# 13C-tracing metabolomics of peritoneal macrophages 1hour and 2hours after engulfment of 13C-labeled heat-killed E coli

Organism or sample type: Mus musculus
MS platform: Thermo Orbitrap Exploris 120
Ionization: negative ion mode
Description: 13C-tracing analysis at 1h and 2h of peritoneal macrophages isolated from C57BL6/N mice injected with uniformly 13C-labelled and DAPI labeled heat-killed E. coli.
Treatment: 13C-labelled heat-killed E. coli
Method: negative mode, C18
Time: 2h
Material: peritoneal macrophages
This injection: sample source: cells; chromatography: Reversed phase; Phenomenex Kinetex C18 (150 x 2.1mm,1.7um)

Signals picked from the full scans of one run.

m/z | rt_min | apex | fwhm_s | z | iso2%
211.036 | 1.92 | 1.2e5 | 1 | - | -
357.108 | 1.92 | 1.2e5 | 2 | - | -
355.195 | 1.92 | 1.1e5 | 3 | - | -
212.127 | 1.92 | 9.1e4 | 5 | - | -
259.816 | 1.92 | 7.0e4 | 2 | - | -
96.970 | 1.92 | 5.9e4 | 5 | - | -
169.087 | 1.93 | 2.6e5 | 4 | - | -
199.805 | 1.93 | 1.8e5 | 2 | - | -
355.112 | 1.93 | 1.7e5 | 2 | - | -
323.107 | 1.93 | 1.4e5 | 2 | - | -
269.103 | 1.93 | 1.1e5 | 2 | - | -
333.136 | 1.93 | 1.1e5 | 2 | - | -
437.071 | 1.93 | 9.6e4 | 1 | - | -
97.328 | 1.93 | 5.6e4 | 3 | - | -
197.808 | 1.93 | 3.0e5 | 5 | - | -
195.811 | 1.93 | 2.0e5 | 5 | - | -
365.140 | 1.93 | 1.8e5 | 2 | - | -
309.171 | 1.93 | 1.6e5 | 2 | - | -
389.291 | 1.93 | 1.3e5 | 7 | - | -
419.021 | 1.93 | 1.3e5 | 1 | - | -
397.078 | 1.93 | 1.2e5 | 3 | - | -
383.044 | 1.93 | 1.2e5 | 2 | - | -
239.095 | 1.93 | 9.6e4 | 6 | - | -
382.131 | 1.93 | 6.9e4 | 1 | - | -
159.066 | 1.93 | 6.6e4 | 8 | - | -
405.268 | 1.94 | 3.1e5 | 13 | 1 | -
492.127 | 1.94 | 1.2e5 | 5 | - | -
443.066 | 1.94 | 1.0e5 | 1 | - | -
429.050 | 1.94 | 9.9e4 | 3 | - | -
93.824 | 1.94 | 9.4e4 | 4 | - | -
172.958 | 1.94 | 7.6e4 | 2 | - | -
135.945 | 1.94 | 7.2e4 | 2 | - | -
319.176 | 1.94 | 6.1e4 | 2 | - | -
345.172 | 1.94 | 6.0e4 | 2 | - | -
257.176 | 1.94 | 4.2e5 | 2 | - | -
321.174 | 1.94 | 1.0e5 | 3 | - | -
251.114 | 1.94 | 8.9e4 | 10 | - | -
219.088 | 1.94 | 8.6e4 | 8 | - | -
568.362 | 1.94 | 7.8e4 | 9 | - | -
946.513 | 1.94 | 7.6e4 | 2 | - | -
318.158 | 1.94 | 7.2e4 | 2 | - | -
449.276 | 1.94 | 6.1e4 | 1 | - | -
579.088 | 1.94 | 5.7e4 | 2 | - | -
483.100 | 1.94 | 5.7e4 | 2 | - | -
221.082 | 1.94 | 5.5e4 | 3 | - | -
555.273 | 1.95 | 3.3e5 | 2 | - | -
543.445 | 1.95 | 1.8e5 | 2 | - | -
507.273 | 1.95 | 1.5e5 | 1 | - | -
152.035 | 1.95 | 1.3e5 | 3 | - | -
197.118 | 1.95 | 1.1e5 | 9 | - | -
551.198 | 1.95 | 8.1e4 | 3 | - | -
343.071 | 1.95 | 7.7e4 | 8 | - | -
301.202 | 1.95 | 6.7e4 | 5 | - | -
369.127 | 1.95 | 4.8e5 | 2 | 1 | 35
379.156 | 1.95 | 4.3e5 | 2 | - | -
323.169 | 1.95 | 2.3e5 | 3 | - | -
719.441 | 1.95 | 2.1e5 | 2 | 1 | -
451.087 | 1.95 | 1.8e5 | 2 | - | -
396.146 | 1.95 | 1.4e5 | 2 | - | -
531.273 | 1.95 | 1.2e5 | 2 | - | -
415.234 | 1.95 | 1.0e5 | 4 | - | -
163.080 | 1.95 | 5.6e4 | 8 | - | -
877.371 | 1.96 | 5.2e5 | 1 | 1 | 18
411.094 | 1.96 | 3.5e5 | 2 | - | -
153.869 | 1.96 | 1.6e5 | 9 | - | -
341.091 | 1.96 | 1.5e5 | 15 | - | -
695.351 | 1.96 | 1.4e5 | 2 | - | -
645.327 | 1.96 | 1.4e5 | 1 | - | -
623.344 | 1.96 | 1.2e5 | 1 | - | -
141.092 | 1.96 | 1.0e5 | 2 | - | -
155.866 | 1.96 | 9.5e4 | 8 | - | -
297.065 | 1.96 | 9.0e4 | 3 | - | -
77.792 | 1.96 | 8.7e4 | 2 | - | -
101.061 | 1.96 | 8.5e4 | 2 | - | -
97.328 | 1.96 | 8.4e4 | 2 | - | -
375.271 | 1.96 | 7.6e4 | 5 | - | -
329.153 | 1.96 | 4.8e5 | 2 | - | -
236.105 | 1.96 | 4.5e5 | 2 | - | -
221.155 | 1.96 | 3.6e5 | 2 | - | -
257.133 | 1.96 | 2.0e5 | 11 | - | -
331.150 | 1.96 | 1.2e5 | 2 | - | -
147.959 | 1.96 | 1.1e5 | 15 | - | -
393.101 | 1.96 | 1.1e5 | 1 | - | -
125.900 | 1.96 | 9.6e4 | 5 | - | -
270.208 | 1.96 | 4.4e5 | 2 | - | -
343.213 | 1.96 | 3.7e5 | 2 | - | -
165.056 | 1.96 | 1.3e5 | 2 | - | -
269.176 | 1.96 | 1.1e5 | 6 | - | -
287.186 | 1.96 | 1.1e5 | 9 | - | -
228.991 | 1.96 | 1.1e5 | 10 | - | -
597.304 | 1.96 | 9.9e4 | 2 | - | -
582.378 | 1.96 | 8.8e4 | 6 | - | -
112.015 | 1.96 | 8.1e4 | 9 | - | -
762.585 | 1.96 | 7.4e4 | 1 | - | -
343.177 | 1.96 | 5.4e4 | 4 | - | -
305.216 | 1.97 | 5.2e5 | 2 | 1 | -
284.223 | 1.97 | 2.3e5 | 1 | - | -
355.231 | 1.97 | 6.4e4 | 1 | - | -
118.933 | 1.97 | 5.8e4 | 3 | - | -
387.286 | 1.97 | 4.9e5 | 1 | - | -
337.185 | 1.97 | 1.7e5 | 3 | - | -
482.254 | 1.97 | 1.2e5 | 2 | - | -
341.179 | 1.97 | 1.2e5 | 2 | - | -
392.292 | 1.97 | 9.4e4 | 5 | - | -
331.249 | 1.97 | 9.0e4 | 7 | - | -
417.231 | 1.97 | 8.8e4 | 10 | - | -
764.523 | 1.97 | 8.0e4 | 3 | - | -
216.854 | 1.98 | 3.9e5 | 9 | - | -
665.355 | 1.98 | 1.4e5 | 2 | - | -
389.237 | 1.98 | 1.3e5 | 9 | - | -
331.176 | 1.98 | 8.1e4 | 15 | - | -
409.262 | 1.98 | 7.3e4 | 5 | - | -
383.143 | 1.98 | 4.7e5 | 2 | - | -
332.174 | 1.98 | 4.3e5 | 2 | 2 | -
425.110 | 1.98 | 4.0e5 | 2 | 1 | -
401.302 | 1.98 | 4.0e5 | 2 | 1 | -
393.172 | 1.98 | 3.4e5 | 2 | - | -
385.140 | 1.98 | 1.5e5 | 2 | - | -
410.162 | 1.98 | 1.5e5 | 1 | - | -
673.358 | 1.98 | 1.2e5 | 2 | - | -
359.262 | 1.98 | 1.2e5 | 8 | - | -
651.376 | 1.98 | 1.1e5 | 2 | - | -
331.284 | 1.98 | 7.7e4 | 1 | - | -
347.226 | 1.98 | 6.9e4 | 2 | - | -
497.129 | 1.99 | 1.9e5 | 11 | - | -
963.408 | 1.99 | 1.8e5 | 2 | - | -
465.102 | 1.99 | 1.4e5 | 2 | - | -
709.366 | 1.99 | 1.3e5 | 3 | - | -
745.555 | 1.99 | 6.6e4 | 2 | - | -
323.190 | 1.99 | 3.2e5 | 1 | - | -
733.457 | 1.99 | 2.3e5 | 2 | - | -
93.001 | 1.99 | 1.3e5 | 16 | - | -
814.561 | 1.99 | 6.6e4 | 2 | - | -
329.233 | 2.00 | 2.7e5 | 2 | - | -
297.047 | 2.00 | 1.4e5 | 2 | - | -
499.126 | 2.00 | 1.3e5 | 8 | - | -
485.279 | 2.00 | 2.5e5 | 1 | - | -
285.065 | 2.00 | 1.2e5 | 7 | - | -
281.249 | 2.00 | 8.6e4 | 5 | - | -
843.483 | 2.00 | 7.2e4 | 2 | - | -
289.054 | 2.01 | 2.1e5 | 2 | - | -
215.051 | 2.01 | 1.7e5 | 2 | - | -
953.508 | 2.01 | 6.2e4 | 2 | 2 | -
347.094 | 2.01 | 5.6e5 | 9 | - | -
341.044 | 2.01 | 4.9e5 | 2 | - | -
305.067 | 2.01 | 4.0e5 | 2 | - | -
271.192 | 2.01 | 3.9e5 | 2 | - | -
439.125 | 2.01 | 3.2e5 | 1 | - | -
397.158 | 2.01 | 2.6e5 | 2 | - | -
501.111 | 2.01 | 2.5e5 | 11 | - | -
747.473 | 2.01 | 2.4e5 | 2 | 1 | -
473.403 | 2.01 | 2.0e5 | 2 | - | -
403.195 | 2.01 | 2.0e5 | 2 | - | -
529.305 | 2.01 | 1.6e5 | 2 | - | -
723.382 | 2.01 | 1.4e5 | 2 | - | -
399.155 | 2.01 | 7.9e4 | 2 | - | -
345.168 | 2.01 | 6.3e4 | 2 | - | -
343.041 | 2.01 | 1.9e5 | 2 | - | -
407.187 | 2.01 | 1.8e5 | 2 | - | -
327.218 | 2.01 | 1.2e5 | 6 | - | -
217.854 | 2.01 | 1.0e5 | 9 | - | -
112.999 | 2.01 | 9.9e4 | 19 | - | -
68.996 | 2.01 | 8.3e4 | 3 | - | -
134.865 | 2.01 | 8.2e4 | 7 | - | -
480.120 | 2.01 | 6.7e4 | 2 | - | -
524.300 | 2.02 | 3.2e5 | 2 | - | -
366.218 | 2.02 | 2.3e5 | 2 | - | -
121.016 | 2.02 | 1.3e5 | 7 | - | -
241.217 | 2.02 | 8.1e4 | 9 | - | -
521.258 | 2.02 | 5.8e4 | 4 | - | -
185.155 | 2.02 | 1.7e5 | 2 | - | -
371.084 | 2.02 | 1.5e5 | 15 | - | -
299.186 | 2.02 | 1.4e5 | 4 | - | -
357.228 | 2.02 | 1.3e5 | 2 | - | -
497.168 | 2.02 | 1.2e5 | 6 | - | -
405.286 | 2.02 | 8.9e4 | 2 | - | -
435.242 | 2.02 | 7.7e4 | 2 | - | -
251.114 | 2.02 | 6.6e4 | 5 | - | -
457.258 | 2.02 | 6.2e4 | 4 | - | -
281.176 | 2.02 | 6.1e4 | 2 | - | -
237.150 | 2.03 | 3.4e5 | 1 | - | -
305.176 | 2.03 | 3.3e5 | 4 | - | -
349.091 | 2.03 | 2.2e5 | 9 | - | -
946.513 | 2.03 | 1.9e5 | 9 | - | -
805.579 | 2.03 | 1.6e5 | 4 | - | -
585.328 | 2.03 | 1.3e5 | 2 | - | -
219.088 | 2.03 | 9.0e4 | 3 | - | -
377.086 | 2.03 | 8.9e4 | 3 | - | -
393.223 | 2.03 | 7.4e4 | 1 | - | -
833.611 | 2.03 | 6.9e4 | 3 | - | -
224.028 | 2.03 | 2.4e5 | 2 | - | -
850.560 | 2.03 | 2.1e5 | 11 | - | -
229.144 | 2.03 | 2.1e5 | 2 | - | -
97.328 | 2.03 | 2.0e5 | 4 | - | -
155.108 | 2.03 | 1.1e5 | 5 | - | -
585.341 | 2.03 | 1.0e5 | 1 | - | -
287.223 | 2.03 | 1.0e5 | 6 | - | -
375.318 | 2.03 | 7.9e4 | 2 | - | -
845.675 | 2.03 | 7.2e4 | 4 | - | -
353.215 | 2.04 | 2.6e5 | 2 | 1 | -
